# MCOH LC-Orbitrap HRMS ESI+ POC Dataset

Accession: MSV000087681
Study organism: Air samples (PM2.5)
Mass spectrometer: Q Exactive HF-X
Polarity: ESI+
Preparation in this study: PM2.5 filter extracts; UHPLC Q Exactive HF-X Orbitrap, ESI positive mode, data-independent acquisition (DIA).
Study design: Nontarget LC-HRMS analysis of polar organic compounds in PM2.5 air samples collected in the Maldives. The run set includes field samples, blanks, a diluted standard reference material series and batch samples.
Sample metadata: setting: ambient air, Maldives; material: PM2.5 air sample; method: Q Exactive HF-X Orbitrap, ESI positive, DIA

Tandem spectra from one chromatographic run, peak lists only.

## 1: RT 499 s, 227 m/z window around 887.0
#M/Z	Rel. Int.
453.344	999
475.326	599
491.292	493
454.347	287
210.149	196
246.149	182
89.066	178
209.165	165
476.330	155
100.116	129

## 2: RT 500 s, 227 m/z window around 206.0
#M/Z	Rel. Int.
100.116	999
55.055	295
95.054	237
91.060	236
65.039	165
79.059	154
67.054	142
53.039	138
98.979	131
81.077	121

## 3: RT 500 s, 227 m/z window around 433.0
#M/Z	Rel. Int.
100.116	999
55.055	949
83.093	336
182.154	188
82.073	151
111.044	137
100.079	128
83.057	94
98.100	67
101.118	63

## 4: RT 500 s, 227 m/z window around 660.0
#M/Z	Rel. Int.
89.066	999
591.360	808
133.086	799
177.113	609
100.116	601
608.386	543
453.344	403
182.154	251
87.050	245
592.363	239

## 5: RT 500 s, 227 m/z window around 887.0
#M/Z	Rel. Int.
453.344	999
475.326	559
491.292	490
454.347	231
246.149	222
210.149	213
89.066	185
476.330	158
209.165	154
472.318	138

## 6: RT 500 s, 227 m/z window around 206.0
#M/Z	Rel. Int.
100.116	999
55.055	280
91.060	229
95.054	210
79.059	159
65.039	158
67.054	146
53.039	121
81.077	118
98.979	116

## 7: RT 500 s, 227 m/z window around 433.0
#M/Z	Rel. Int.
100.116	999
55.055	994
83.093	329
182.154	185
111.044	141
82.073	139
100.079	124
83.057	94
101.118	63
98.100	60

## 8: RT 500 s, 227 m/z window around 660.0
#M/Z	Rel. Int.
89.066	999
133.086	780
591.359	736
177.113	586
100.116	518
608.386	514
453.344	384
87.050	239
592.363	220
182.154	215

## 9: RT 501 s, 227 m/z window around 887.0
#M/Z	Rel. Int.
453.344	999
475.326	595
491.292	526
454.348	275
246.149	245
89.066	199
210.149	181
472.318	171
476.330	153
492.295	153

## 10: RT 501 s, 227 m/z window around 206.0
#M/Z	Rel. Int.
100.116	999
55.055	291
91.060	216
95.054	215
65.039	167
79.059	159
67.054	159
81.077	134
53.039	128
98.979	123

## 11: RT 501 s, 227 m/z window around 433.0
#M/Z	Rel. Int.
100.116	999
55.055	979
83.093	335
182.154	191
82.073	150
111.044	146
100.079	121
83.057	96
101.118	64
98.100	54

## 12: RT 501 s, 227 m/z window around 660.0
#M/Z	Rel. Int.
89.066	999
133.086	815
591.359	736
177.112	584
100.116	500
608.386	498
453.344	353
592.363	227
87.050	215
182.154	195
